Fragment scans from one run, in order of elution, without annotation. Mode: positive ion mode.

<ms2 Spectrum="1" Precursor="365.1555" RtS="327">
<Mz>140.156 145.061 149.024 149.136 161.909 164.080 195.112 223.140 224.046 227.122 243.095 285.280 323.167 363.214</Mz>
<I>760 999 799 760 999 920 920 840 799 840 719 879 760 640</I>
</ms2>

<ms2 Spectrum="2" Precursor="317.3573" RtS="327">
<Mz>105.035 106.088 109.102 111.115 149.060 150.063 165.164</Mz>
<I>185 48 44 41 999 102 42</I>
</ms2>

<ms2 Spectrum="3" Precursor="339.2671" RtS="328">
<Mz>337.104</Mz>
<I>999</I>
</ms2>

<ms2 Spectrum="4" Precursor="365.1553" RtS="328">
<Mz>127.123 147.050 193.093 193.120 216.154 243.112 247.184 262.200 265.106 285.276 309.172 319.151 347.229 362.279 363.227</Mz>
<I>814 851 999 777 740 740 777 740 703 814 703 703 777 777 851</I>
</ms2>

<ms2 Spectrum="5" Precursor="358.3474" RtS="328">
<Mz>103.057 105.033 106.033 135.088 141.165 149.060 161.101 163.075 164.077 183.103 201.145 207.030 211.005 321.247 322.308 325.232 326.237 356.351</Mz>
<I>102 341 81 106 81 89 89 999 447 81 89 93 77 77 154 126 102 89</I>
</ms2>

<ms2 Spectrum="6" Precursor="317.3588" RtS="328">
<Mz>105.033 105.069 109.100 139.113 143.107 147.119 149.060 151.061 151.117 155.106 155.142 165.128 175.145 189.161 245.223 246.231 263.242 281.246</Mz>
<I>400 89 94 101 82 85 999 85 89 85 92 221 82 96 216 99 240 134</I>
</ms2>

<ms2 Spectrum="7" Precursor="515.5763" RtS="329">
<Mz>108.088 109.099 138.036 211.167 217.196 221.228 223.063 227.128 230.152 240.271 249.123 258.279 259.284 315.094 334.167 461.324 501.325 513.353</Mz>
<I>45 43 43 43 43 49 45 43 43 115 43 999 302 47 49 58 47 47</I>
</ms2>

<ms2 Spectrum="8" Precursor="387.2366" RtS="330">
<Mz>135.082 144.090 145.106 147.078 173.097 191.108 206.113 237.146 238.152 288.064 298.238 326.304 334.087 351.247 355.152 366.679 376.679 385.257</Mz>
<I>96 108 100 164 172 999 104 456 92 92 92 104 96 132 100 96 100 104</I>
</ms2>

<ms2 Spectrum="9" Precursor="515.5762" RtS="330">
<Mz>128.082 177.129 186.082 204.916 227.134 258.243 258.277 259.250 259.284 263.244 267.197 271.043 277.191 283.205 435.984 467.232 499.357 513.355</Mz>
<I>51 51 51 51 55 67 999 51 341 51 51 48 55 51 51 53 51 67</I>
</ms2>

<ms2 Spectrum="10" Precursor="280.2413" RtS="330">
<Mz>95.084 96.091 107.088 109.099 121.102 129.998 137.127 151.146 160.997 163.149 180.085 191.084 195.912 231.935 245.228 247.131 253.163 263.239</Mz>
<I>444 638 527 583 527 527 527 527 666 583 472 527 638 721 999 527 583 444</I>
</ms2>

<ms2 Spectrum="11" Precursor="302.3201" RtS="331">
<Mz>92.059 95.084 107.085 109.099 125.094 130.080 205.070 254.195 254.280 258.243 266.281 267.287 272.143 282.285 284.296 285.295 300.291 300.327</Mz>
<I>68 68 113 74 86 83 77 107 74 119 104 137 86 71 999 199 122 77</I>
</ms2>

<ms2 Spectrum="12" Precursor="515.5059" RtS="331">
<Mz>258.243 258.278 259.245 259.280 260.249 261.108</Mz>
<I>999 427 127 79 41 79</I>
</ms2>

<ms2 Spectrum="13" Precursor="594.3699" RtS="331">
<Mz>91.054 171.098 232.123 246.141 246.163 259.173 311.124 312.133 317.166 323.146 329.127 335.224 336.226 337.103 338.106 339.112 353.236 433.725</Mz>
<I>96 100 100 100 117 96 581 201 96 109 100 146 150 999 589 125 105 105</I>
</ms2>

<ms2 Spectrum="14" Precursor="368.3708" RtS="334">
<Mz>95.047 115.087 121.062 127.148 136.123 142.983 177.147 193.046 201.981 212.124 260.230 293.246 296.298 308.291 347.716 348.265 366.140 366.264</Mz>
<I>342 287 301 287 301 315 397 287 328 301 328 301 301 452 383 315 999 575</I>
</ms2>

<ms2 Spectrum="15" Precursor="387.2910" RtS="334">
<Mz>107.084 118.032 123.083 124.084 136.922 151.072 174.115 193.123 225.164 228.190 277.214 287.156 323.120 341.129 341.218 359.141 369.263 377.146</Mz>
<I>298 298 259 298 311 259 298 389 363 272 298 298 571 999 298 571 311 493</I>
</ms2>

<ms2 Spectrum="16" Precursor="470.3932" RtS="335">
<Mz>104.071 133.086 171.174 177.113 192.099 215.200 239.148 259.224 263.170 327.202 365.293 437.299 451.260 453.341 454.349 455.351 467.271 468.311</Mz>
<I>83 242 128 249 80 187 187 104 83 297 97 107 83 999 245 104 111 100</I>
</ms2>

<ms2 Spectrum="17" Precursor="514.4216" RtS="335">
<Mz>112.074 133.085 165.164 177.113 191.147 209.128 215.199 221.137 245.138 303.253 313.163 327.202 372.232 410.727 453.343 497.369 498.366 499.286</Mz>
<I>73 155 70 85 79 73 292 166 85 99 70 88 73 79 146 999 324 88</I>
</ms2>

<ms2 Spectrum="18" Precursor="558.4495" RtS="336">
<Mz>133.083 171.173 175.116 177.113 200.078 215.200 221.138 227.122 259.224 309.186 355.204 415.249 521.338 541.396 542.391 543.393 555.339 556.895</Mz>
<I>185 240 205 140 130 370 150 120 225 155 120 165 125 999 594 120 180 125</I>
</ms2>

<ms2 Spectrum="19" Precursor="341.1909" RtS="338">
<Mz>91.055 103.057 105.034 105.072 106.072 107.050 121.067 133.067 135.081 147.084 163.076 173.094 191.106 192.112 317.181 325.142 326.150 326.228</Mz>
<I>76 82 104 207 82 78 71 252 134 71 138 123 999 138 82 99 65 73</I>
</ms2>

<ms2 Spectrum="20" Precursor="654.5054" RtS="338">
<Mz>91.052 135.081 209.101 223.137 266.285 277.036 278.279 296.293 297.297 311.132 314.304 315.307 338.105 495.269 651.368 651.429 652.284 652.433</Mz>
<I>97 90 80 80 130 80 104 876 187 134 999 130 127 84 80 87 80 87</I>
</ms2>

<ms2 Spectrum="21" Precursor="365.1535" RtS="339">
<Mz>110.069 120.086 151.119 199.095 203.961 214.054 216.145 268.163 317.701 327.222 343.127 359.157 363.157</Mz>
<I>45 49 51 47 47 45 42 40 45 57 42 40 999</I>
</ms2>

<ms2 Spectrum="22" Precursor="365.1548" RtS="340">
<Mz>111.117 190.949 191.102 203.141 235.211 267.157 295.265 318.020 319.231 357.742 363.155 363.298</Mz>
<I>285 226 250 238 238 202 226 262 178 250 999 214</I>
</ms2>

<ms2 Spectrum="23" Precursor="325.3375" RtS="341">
<Mz>95.088 97.075 111.092 125.107 141.105 143.106 153.138 155.116 181.123 201.179 227.137 248.894 281.294 282.297 285.280 286.279 303.286 308.285</Mz>
<I>172 276 193 255 158 158 165 269 193 172 172 172 496 165 999 324 186 186</I>
</ms2>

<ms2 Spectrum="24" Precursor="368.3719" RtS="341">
<Mz>90.093 97.975 99.080 102.093 105.069 130.084 133.103 167.176 183.100 190.058 209.112 239.124 245.063 295.064 308.294 311.273 318.928 366.140</Mz>
<I>328 343 371 285 300 357 328 357 285 300 300 285 371 343 528 357 300 999</I>
</ms2>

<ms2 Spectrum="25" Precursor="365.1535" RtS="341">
<Mz>149.080 153.075 178.125 195.034 207.173 267.945 335.211 341.928 363.147 363.220 363.254</Mz>
<I>730 922 730 807 769 999 769 769 807 577 846</I>
</ms2>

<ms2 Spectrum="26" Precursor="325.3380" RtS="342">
<Mz>97.077 99.092 103.075 109.102 125.103 141.101 142.940 147.123 191.177 257.135 265.050 265.250 267.268 281.294 285.280 286.278 303.282 307.258</Mz>
<I>157 106 114 195 157 233 131 110 131 114 110 127 148 538 999 207 245 127</I>
</ms2>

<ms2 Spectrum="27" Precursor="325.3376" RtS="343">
<Mz>97.078 98.071 119.086 125.107 139.120 141.104 149.058 154.132 156.096 158.991 193.124 267.271 281.297 285.278 286.277 296.298 303.280 307.232</Mz>
<I>191 154 142 191 142 203 166 148 148 148 154 222 376 999 203 290 197 185</I>
</ms2>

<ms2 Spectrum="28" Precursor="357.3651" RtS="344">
<Mz>105.033 118.047 137.057 139.047 163.076 183.090 184.137 191.109 243.199 245.135 248.173 251.217 296.295 297.300 323.307 340.287 351.203 355.284</Mz>
<I>153 47 51 43 258 45 47 45 51 47 45 45 999 110 43 73 43 43</I>
</ms2>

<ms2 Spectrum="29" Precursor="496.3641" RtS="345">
<Mz>98.984 113.095 124.996 129.072 184.074 186.053 207.102 209.121 236.121 244.093 257.154 274.141 285.154 289.219 303.286 352.165 477.312 478.338</Mz>
<I>76 76 117 79 999 79 79 79 117 76 76 79 89 79 76 79 82 110</I>
</ms2>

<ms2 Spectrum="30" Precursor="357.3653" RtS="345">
<Mz>105.033 105.071 128.986 139.108 147.005 163.076 164.080 191.186 201.127 291.136 291.794 296.296 297.300 299.214 314.329 315.161 315.246 355.271</Mz>
<I>122 103 87 91 110 486 87 84 114 99 99 999 194 110 91 91 84 87</I>
</ms2>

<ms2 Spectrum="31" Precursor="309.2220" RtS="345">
<Mz>109.068 109.103 123.046 139.075 163.073 165.074 175.005 181.118 193.123 194.124 211.167 238.114 247.954 251.082 263.199 275.153 275.203 293.213</Mz>
<I>76 79 109 69 69 69 66 66 999 254 63 89 63 69 79 63 59 63</I>
</ms2>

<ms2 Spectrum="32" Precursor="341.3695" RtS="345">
<Mz>91.054 102.093 105.033 105.071 109.100 120.101 163.074 240.235 282.276 296.293 297.301 315.305 324.219 325.201 339.105</Mz>
<I>226 214 393 226 226 226 999 226 273 571 226 238 238 214 214</I>
</ms2>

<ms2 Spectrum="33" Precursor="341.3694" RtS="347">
<Mz>105.033 121.099 146.061 163.074 237.173 246.123 254.248 258.249 296.292 297.305 298.214 322.308 323.227 326.291 326.349 339.244 339.334</Mz>
<I>401 157 181 999 157 157 197 157 378 212 181 118 118 291 173 149 149</I>
</ms2>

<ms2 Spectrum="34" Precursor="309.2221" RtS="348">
<Mz>95.016 107.085 109.029 109.099 135.082 153.091 163.073 165.092 167.097 171.100 172.103 245.192 249.148 264.203 273.183 291.195 292.201 307.093</Mz>
<I>79 122 86 136 150 183 118 358 93 86 86 107 82 172 183 999 315 229</I>
</ms2>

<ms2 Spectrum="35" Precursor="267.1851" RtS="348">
<Mz>98.984 99.988 100.989 109.099 121.102 128.062 141.127 155.046 179.143 182.093 189.165 205.194 209.124 211.107 231.137 231.167 252.201 265.107</Mz>
<I>999 52 50 65 52 60 78 143 57 63 57 102 57 89 55 52 52 73</I>
</ms2>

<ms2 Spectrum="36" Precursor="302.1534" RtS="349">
<Mz>105.034 111.125 137.097 163.074 164.077 167.140 197.011 205.124 219.163 219.210 240.238 259.250 274.079 279.181 284.223 285.272</Mz>
<I>302 59 68 999 169 59 62 56 54 54 56 59 71 62 68 73</I>
</ms2>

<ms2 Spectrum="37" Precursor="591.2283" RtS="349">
<Mz>105.035 133.083 163.076 195.132 215.085 217.140 227.199 267.169 269.138 280.135 307.094 308.098 341.277 343.234 403.183 413.354 419.232 551.325</Mz>
<I>151 132 139 116 89 89 298 166 89 93 999 190 108 97 93 105 101 93</I>
</ms2>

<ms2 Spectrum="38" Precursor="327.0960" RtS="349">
<Mz>95.080 97.062 152.062 153.070 168.055 169.061 170.066 179.186 215.202 260.038 267.265 285.280 286.277 289.154 291.194 310.301 323.925 325.317</Mz>
<I>223 241 785 259 259 303 214 250 205 232 321 999 312 830 294 303 205 589</I>
</ms2>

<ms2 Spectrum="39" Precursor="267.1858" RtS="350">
<Mz>98.984 105.069 109.105 135.111 135.153 155.045 155.109 211.107 221.906 249.220 250.216 251.201</Mz>
<I>999 84 87 70 108 366 77 125 66 87 87 73</I>
</ms2>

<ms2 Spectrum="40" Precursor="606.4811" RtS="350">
<Mz>133.085 227.200 296.333 337.101 346.302 360.307 374.325 388.343 393.205 402.360 460.408 496.803 561.508 597.937 598.437 599.368 600.878 604.384</Mz>
<I>325 283 258 624 242 308 341 391 341 333 258 283 292 999 791 383 308 400</I>
</ms2>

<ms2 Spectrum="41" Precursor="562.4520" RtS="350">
<Mz>125.094 292.210 296.329 340.360 360.309 380.271 388.342 388.387 402.358 416.371 440.317 516.452 517.338 530.877 553.909 554.414 554.917 555.420</Mz>
<I>98 114 98 216 136 110 197 98 182 254 102 132 102 98 999 912 579 132</I>
</ms2>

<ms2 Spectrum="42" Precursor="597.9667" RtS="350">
<Mz>227.203 253.130 298.293 340.356 360.311 374.333 388.345 402.350 405.329 430.396 516.461 564.904 565.393 580.367 583.343 594.906 595.273 595.904</Mz>
<I>642 642 446 624 518 518 446 660 446 446 482 803 999 535 785 946 518 446</I>
</ms2>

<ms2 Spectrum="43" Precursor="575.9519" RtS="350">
<Mz>123.079 227.197 261.109 296.333 338.104 340.355 468.314 472.428 534.166 538.380 553.901 568.336 571.340 572.885 573.347 573.391 573.880 574.418</Mz>
<I>745 672 509 654 727 581 690 600 527 509 690 727 799 563 636 999 654 727</I>
</ms2>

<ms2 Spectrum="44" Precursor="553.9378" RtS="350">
<Mz>183.173 227.198 274.108 316.288 340.355 341.364 346.794 388.348 390.808 403.363 472.441 520.877 536.338 550.872 551.296 551.384 551.884 552.302</Mz>
<I>455 617 411 558 558 734 455 764 426 470 558 661 617 485 602 999 500 808</I>
</ms2>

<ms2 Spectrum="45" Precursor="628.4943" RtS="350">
<Mz>119.086 227.125 227.201 287.251 340.358 365.132 366.218 367.262 460.399 475.797 565.746 604.529 620.450 620.954 621.460 625.404 626.359 626.875</Mz>
<I>431 603 999 465 551 517 431 431 448 431 413 500 603 482 603 568 413 448</I>
</ms2>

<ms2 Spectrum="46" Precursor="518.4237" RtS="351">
<Mz>104.107 129.063 146.978 178.120 296.330 302.758 340.360 360.311 380.266 400.353 509.884 510.385 510.887 511.387 516.330</Mz>
<I>41 41 41 53 42 56 59 59 47 41 999 628 180 57 44</I>
</ms2>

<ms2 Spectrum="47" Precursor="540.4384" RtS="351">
<Mz>133.083 227.197 244.143 296.330 311.691 336.243 340.358 341.363 359.225 374.320 388.341 403.362 418.350 519.006 531.896 532.398 532.901 538.337</Mz>
<I>102 124 87 158 99 121 183 105 105 112 189 140 93 192 999 608 409 99</I>
</ms2>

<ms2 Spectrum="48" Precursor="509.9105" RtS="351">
<Mz>133.084 292.211 296.332 332.282 333.775 340.360 346.300 375.326 380.269 388.341 391.315 402.352 416.375 476.859 477.338 506.837 507.331 507.360</Mz>
<I>492 582 641 537 656 999 447 567 552 627 865 567 537 447 462 701 671 940</I>
</ms2>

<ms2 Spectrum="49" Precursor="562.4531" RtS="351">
<Mz>248.179 261.102 295.221 309.172 334.218 340.356 360.312 388.345 391.203 416.373 427.343 509.996 516.472 544.395 553.906 554.410 554.910 560.690</Mz>
<I>176 162 162 169 176 371 196 216 155 230 169 162 155 155 709 999 398 169</I>
</ms2>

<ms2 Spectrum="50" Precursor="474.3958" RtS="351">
<Mz>110.995 143.109 278.713 296.331 336.771 340.354 347.286 374.328 402.359 432.366 435.308 447.425 460.397 465.858 466.359 466.859 467.358 472.658</Mz>
<I>70 60 70 105 62 77 65 97 87 82 67 62 65 999 882 217 62 67</I>
</ms2>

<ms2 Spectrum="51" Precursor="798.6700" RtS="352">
<Mz>98.099 116.105 184.073 186.150 193.120 227.200 248.187 292.210 296.330 297.332 336.235 380.262 381.272 424.288 518.320 795.394 795.539 796.543</Mz>
<I>270 315 324 324 270 621 297 684 999 324 351 477 297 423 729 288 351 387</I>
</ms2>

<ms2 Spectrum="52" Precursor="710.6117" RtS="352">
<Mz>127.076 155.077 186.088 204.157 227.200 278.186 284.236 296.333 314.342 319.187 321.746 337.102 343.772 365.139 449.193 607.199 608.008 708.562</Mz>
<I>255 234 255 595 234 234 308 999 436 266 266 319 245 276 245 266 287 266</I>
</ms2>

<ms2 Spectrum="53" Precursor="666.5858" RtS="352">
<Mz>145.979 164.108 187.008 227.198 248.188 249.129 278.202 282.318 283.148 290.180 293.219 296.333 414.272 510.400 521.388 594.887 595.421 631.432</Mz>
<I>434 415 415 546 678 641 471 584 453 603 735 999 434 453 453 415 434 434</I>
</ms2>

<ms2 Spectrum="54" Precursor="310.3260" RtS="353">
<Mz>121.099 123.043 125.059 133.101 149.022 151.097 152.100 153.129 181.104 181.123 189.097 207.165 229.215 275.197 277.216 280.303 281.305 293.210</Mz>
<I>481 426 888 462 629 999 426 462 426 426 426 481 444 611 703 907 981 851</I>
</ms2>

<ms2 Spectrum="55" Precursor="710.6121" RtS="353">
<Mz>100.048 116.108 144.143 181.002 183.087 209.138 227.197 248.189 292.213 293.209 296.330 310.309 336.244 337.110 365.143 468.318 520.329 690.891</Mz>
<I>411 529 426 426 411 397 485 617 985 441 999 441 426 470 779 470 382 455</I>
</ms2>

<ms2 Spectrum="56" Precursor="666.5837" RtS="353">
<Mz>116.106 117.108 123.081 132.103 133.083 205.165 233.078 267.155 282.312 296.330 310.306 370.373 371.166 399.344 442.299 467.339 520.892 633.837</Mz>
<I>999 522 545 522 613 522 613 522 727 931 727 681 522 613 545 522 522 522</I>
</ms2>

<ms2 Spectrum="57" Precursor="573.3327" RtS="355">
<Mz>125.094 133.088 155.010 177.111 265.162 266.171 283.181 313.273 314.278 317.159 393.237 510.989 537.283 553.345 555.290 555.409 556.300 570.344</Mz>
<I>79 118 164 164 105 85 79 999 368 79 76 79 151 102 306 197 102 89</I>
</ms2>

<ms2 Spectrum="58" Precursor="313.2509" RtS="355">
<Mz>91.052 95.057 105.033 106.086 107.085 111.077 127.014 132.975 149.022 149.062 150.064 168.138 193.156 222.099 247.205 255.231 298.310 311.312</Mz>
<I>263 263 253 834 274 351 285 340 340 977 450 242 351 263 659 999 274 263</I>
</ms2>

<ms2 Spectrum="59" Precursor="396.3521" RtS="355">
<Mz>133.086 141.161 151.028 151.095 177.111 185.190 199.132 221.139 222.139 229.214 239.149 296.293 335.277 379.305 380.307 381.310</Mz>
<I>290 63 44 63 218 48 56 89 51 208 429 87 48 999 208 54</I>
</ms2>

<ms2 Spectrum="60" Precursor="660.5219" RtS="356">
<Mz>133.085 141.159 161.061 163.078 177.114 185.194 191.067 229.216 273.241 317.203 317.274 327.201 365.137 480.754 643.463 644.470 645.472 654.980</Mz>
<I>113 83 77 122 339 83 74 107 155 77 80 77 395 80 999 360 110 134</I>
</ms2>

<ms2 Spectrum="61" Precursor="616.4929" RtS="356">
<Mz>117.092 133.085 141.160 177.110 221.138 229.214 265.163 273.242 309.191 365.131 381.813 459.275 508.390 555.399 597.364 599.438 600.440 610.945</Mz>
<I>81 172 103 110 91 204 74 113 96 74 91 228 66 76 118 999 290 98</I>
</ms2>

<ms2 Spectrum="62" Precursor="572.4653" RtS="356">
<Mz>133.084 177.112 185.192 229.216 265.162 273.242 283.176 309.191 313.275 371.226 379.302 415.253 493.386 511.385 555.410 556.413 557.416 566.927</Mz>
<I>80 200 56 121 68 83 52 113 126 57 57 118 52 104 999 284 65 53</I>
</ms2>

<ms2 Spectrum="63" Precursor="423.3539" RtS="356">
<Mz>133.086 141.163 177.113 229.215 283.178 322.310 323.315</Mz>
<I>119 44 111 92 113 999 211</I>
</ms2>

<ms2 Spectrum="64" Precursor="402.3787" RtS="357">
<Mz>95.088 105.037 111.083 127.036 142.997 163.075 199.129 254.245 283.264 284.267 285.277 296.272 300.264 325.276 355.142 357.174 381.203 386.059</Mz>
<I>61 49 46 49 59 151 61 46 999 117 56 51 54 51 73 51 56 51</I>
</ms2>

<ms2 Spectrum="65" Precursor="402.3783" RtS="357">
<Mz>95.080 120.104 133.085 152.960 153.129 155.109 169.104 171.106 183.097 283.264 284.264 285.266 320.129 337.138 355.142 371.656 373.159 392.220</Mz>
<I>52 62 55 52 52 55 57 52 64 999 441 84 55 72 104 55 102 59</I>
</ms2>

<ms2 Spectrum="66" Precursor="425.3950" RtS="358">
<Mz>99.058 131.083 133.085 160.135 177.113 259.000 265.252 283.173 322.310 323.316 324.319 335.275 340.205 416.708 420.833 422.341 423.336 423.818</Mz>
<I>62 53 81 106 58 58 81 72 999 217 83 67 58 55 53 83 97 104</I>
</ms2>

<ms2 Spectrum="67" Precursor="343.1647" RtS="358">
<Mz>105.034 106.036 123.121 127.115 129.088 137.036 163.075 164.079 186.126 216.183 265.251 301.156 341.204 341.270 341.353</Mz>
<I>373 97 53 41 45 41 999 172 41 49 87 45 47 41 67</I>
</ms2>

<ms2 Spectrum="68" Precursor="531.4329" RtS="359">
<Mz>141.113 213.110 227.128 245.138 319.223 338.276 387.199 434.347 463.809 514.322 520.021 522.892 523.393 523.895 528.337 528.411 529.348 529.422</Mz>
<I>302 261 168 325 186 215 250 192 151 151 261 947 999 343 198 384 232 314</I>
</ms2>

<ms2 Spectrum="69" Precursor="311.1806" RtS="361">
<Mz>92.024 95.086 105.068 107.049 113.059 118.077 131.083 135.045 136.047 149.020 161.095 213.052 236.212 239.182 274.194 289.151 293.164 309.133</Mz>
<I>54 54 105 116 57 97 57 999 78 65 740 62 67 59 67 57 65 70</I>
</ms2>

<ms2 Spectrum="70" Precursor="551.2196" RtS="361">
<Mz>97.025 105.033 147.154 149.060 150.064 193.086 193.120 259.163 266.155 285.058 287.211 341.100 359.798 381.805 404.150 407.478 510.389 544.902</Mz>
<I>49 307 49 999 92 262 49 52 58 56 58 60 56 56 54 60 67 56</I>
</ms2>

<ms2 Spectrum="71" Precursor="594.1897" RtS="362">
<Mz>149.022 150.025 175.086 191.069 193.050 331.778 333.840 385.092 386.096 387.118 575.383 577.133 578.136 579.136 581.425 588.935 589.426 592.494</Mz>
<I>345 79 72 72 252 72 67 343 94 91 74 999 444 128 69 113 145 72</I>
</ms2>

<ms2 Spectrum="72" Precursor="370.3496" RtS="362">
<Mz>99.082 106.053 111.996 124.122 141.130 149.022 230.195 244.217 279.237 309.275 310.295 335.063 353.274 354.279 354.327 355.073 368.285 368.348</Mz>
<I>328 394 342 302 276 276 289 618 999 513 302 473 526 407 302 407 315 315</I>
</ms2>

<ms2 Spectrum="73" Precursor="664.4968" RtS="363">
<Mz>105.034 107.047 124.998 135.079 193.140 200.126 243.218 249.110 277.214 309.279 320.226 362.136 365.135 366.137 495.238 522.636 647.438 648.439</Mz>
<I>163 233 157 163 157 151 157 163 176 195 270 176 999 289 189 163 522 201</I>
</ms2>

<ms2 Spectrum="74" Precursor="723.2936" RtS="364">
<Mz>105.034 123.092 365.139 377.223 381.110 382.116 383.106</Mz>
<I>48 42 79 45 999 309 150</I>
</ms2>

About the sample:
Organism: Homo sapiens
Mass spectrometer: maXis
Material: skin swab
Data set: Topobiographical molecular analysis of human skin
